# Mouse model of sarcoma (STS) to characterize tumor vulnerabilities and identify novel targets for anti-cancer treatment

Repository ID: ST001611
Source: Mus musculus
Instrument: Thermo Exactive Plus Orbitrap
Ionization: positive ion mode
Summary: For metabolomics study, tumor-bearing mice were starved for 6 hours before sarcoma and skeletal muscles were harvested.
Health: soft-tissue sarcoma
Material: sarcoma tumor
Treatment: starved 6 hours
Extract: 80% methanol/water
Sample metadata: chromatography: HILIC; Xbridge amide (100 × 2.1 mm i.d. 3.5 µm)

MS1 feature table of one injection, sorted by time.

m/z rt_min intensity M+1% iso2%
196.953 9.20 7.4e4 - -
329.966 9.20 7.3e4 - -
278.830 9.20 6.6e4 - -
298.993 9.20 6.4e4 - -
387.011 9.20 5.7e4 - -
137.071 9.20 3.2e4 - -
203.983 9.20 3.2e4 - -
156.077 9.22 4.2e5 - -
314.845 9.22 2.5e5 - -
158.013 9.22 1.9e5 - -
126.103 9.22 1.7e5 - -
170.033 9.22 1.6e5 - -
218.150 9.22 1.5e5 - -
194.118 9.22 1.5e5 - -
241.130 9.22 1.4e5 - -
296.067 9.22 1.3e5 - -
110.071 9.22 1.2e5 - -
396.791 9.22 1.1e5 - -
116.986 9.22 1.1e5 - -
184.074 9.22 1.0e5 - -
181.029 9.22 7.5e4 - -
101.008 9.22 7.3e4 - -
412.823 9.22 6.8e4 - -
160.133 9.22 6.6e4 - -
256.106 9.22 6.3e4 - -
349.055 9.22 6.1e4 - -
233.079 9.22 5.9e4 - -
167.049 9.22 5.9e4 - -
259.985 9.22 5.2e4 - -
120.102 9.22 5.1e4 - -
152.022 9.22 5.0e4 - -
109.076 9.22 5.0e4 - -
456.812 9.22 5.0e4 - -
166.052 9.22 4.7e4 - -
82.014 9.22 3.9e4 - -
170.093 9.22 3.9e4 - -
160.046 9.22 3.8e4 - -
70.065 9.22 3.2e4 - -
296.145 9.22 3.1e4 - -
128.071 9.22 2.9e4 - -
340.882 9.24 5.0e5 - -
196.878 9.24 4.7e5 - -
276.908 9.24 2.4e5 - -
438.859 9.24 2.3e5 - -
216.868 9.24 2.2e5 - -
176.933 9.24 8.2e4 - -
302.905 9.24 7.9e4 - -
246.156 9.24 5.2e4 - -
112.087 9.24 5.0e4 - -
227.114 9.24 3.9e4 - -
229.155 9.24 3.2e4 - -
86.060 9.24 3.0e4 - -
406.911 9.26 5.1e5 - -
282.898 9.26 4.9e5 - -
184.920 9.26 3.0e5 - -
260.934 9.26 2.1e5 - -
80.951 9.26 2.1e5 - -
360.958 9.26 1.3e5 - -
80.954 9.26 1.2e5 - -
216.015 9.26 1.0e5 - -
99.092 9.26 4.9e4 - -
496.902 9.28 5.1e5 - -
488.915 9.28 4.3e5 - -
578.905 9.28 4.1e5 - -
430.929 9.28 3.4e5 - -
570.918 9.28 3.1e5 - -
512.933 9.28 2.8e5 - -
226.931 9.28 2.4e5 - -
160.959 9.28 2.2e5 - -
652.920 9.28 1.8e5 - -
594.879 9.28 1.7e5 - -
406.969 9.28 1.6e5 - -
734.924 9.28 1.3e5 - -
262.907 9.28 1.3e5 - -
454.891 9.28 1.2e5 - -
536.895 9.28 1.0e5 - -
500.896 9.28 1.0e5 - -
474.920 9.28 1.0e5 - -
602.866 9.28 1.0e5 - -
392.916 9.28 8.3e4 - -
676.881 9.28 8.1e4 - -
684.869 9.28 7.8e4 - -
816.926 9.28 7.6e4 - -
188.954 9.28 6.3e4 - -
545.890 9.28 6.2e4 - -
294.918 9.28 5.8e4 - -
490.964 9.28 5.2e4 - -
169.986 9.28 4.7e4 - -
190.003 9.28 3.5e4 - -
104.996 9.30 4.4e5 - -
270.957 9.30 4.0e5 - -
718.950 9.30 3.6e5 - -
660.908 9.30 2.6e5 - -
742.912 9.30 1.6e5 - -
434.963 9.30 1.2e5 - -
488.972 9.30 1.0e5 - -
352.960 9.30 1.0e5 - -
566.924 9.30 9.6e4 - -
556.922 9.30 7.8e4 - -
71.242 9.30 5.5e4 - -
